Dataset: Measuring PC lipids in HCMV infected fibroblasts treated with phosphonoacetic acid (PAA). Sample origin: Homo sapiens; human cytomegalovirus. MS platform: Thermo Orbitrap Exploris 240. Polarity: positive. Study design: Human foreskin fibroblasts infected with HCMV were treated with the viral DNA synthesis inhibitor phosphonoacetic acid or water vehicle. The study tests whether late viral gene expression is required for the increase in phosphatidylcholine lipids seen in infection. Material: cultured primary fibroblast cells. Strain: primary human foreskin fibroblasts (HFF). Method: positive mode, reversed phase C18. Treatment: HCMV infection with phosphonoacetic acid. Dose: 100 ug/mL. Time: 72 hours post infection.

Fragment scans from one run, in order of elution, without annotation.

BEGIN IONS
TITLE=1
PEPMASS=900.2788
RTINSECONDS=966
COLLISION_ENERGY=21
349.343 87
574.348 67
606.234 78
670.195 100
END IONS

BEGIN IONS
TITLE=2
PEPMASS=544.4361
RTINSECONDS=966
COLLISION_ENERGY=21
65.081 54
86.002 63
95.038 58
99.997 59
117.960 54
154.159 100
158.964 69
187.942 55
227.083 91
335.263 58
END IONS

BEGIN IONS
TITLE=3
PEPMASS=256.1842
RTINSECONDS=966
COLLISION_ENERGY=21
125.107 1
194.009 4
256.184 100
END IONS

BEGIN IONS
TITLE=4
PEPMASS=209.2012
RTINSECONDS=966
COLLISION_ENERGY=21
149.023 4
167.034 1
209.201 100
END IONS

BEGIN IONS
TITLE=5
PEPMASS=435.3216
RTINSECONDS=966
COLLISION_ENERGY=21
58.044 26
97.906 25
168.110 25
286.866 32
435.324 100
END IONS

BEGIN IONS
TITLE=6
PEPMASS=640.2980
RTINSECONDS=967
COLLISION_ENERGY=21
77.875 12
79.107 14
102.128 100
103.131 14
177.948 12
246.875 13
END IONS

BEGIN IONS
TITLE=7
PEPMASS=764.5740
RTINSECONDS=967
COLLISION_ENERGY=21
102.128 100
764.574 40
END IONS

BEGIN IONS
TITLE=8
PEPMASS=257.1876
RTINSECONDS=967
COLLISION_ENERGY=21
73.960 1
79.045 1
188.974 1
195.013 2
196.005 1
257.188 100
END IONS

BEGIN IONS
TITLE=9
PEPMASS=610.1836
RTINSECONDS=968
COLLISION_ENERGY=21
102.127 10
142.135 10
221.084 11
239.095 16
297.713 9
299.062 12
302.286 10
355.070 63
610.184 100
END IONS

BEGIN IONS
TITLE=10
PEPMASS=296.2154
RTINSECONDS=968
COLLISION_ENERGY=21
125.107 20
207.186 43
296.215 100
END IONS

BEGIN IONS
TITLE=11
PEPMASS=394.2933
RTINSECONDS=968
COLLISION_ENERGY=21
135.080 33
149.024 43
150.027 42
151.029 50
168.103 35
209.117 100
227.102 34
291.762 31
338.785 33
END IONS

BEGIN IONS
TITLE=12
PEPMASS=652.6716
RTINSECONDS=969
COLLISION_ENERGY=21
88.112 100
163.834 16
184.236 17
193.104 15
309.687 16
425.776 15
457.014 17
END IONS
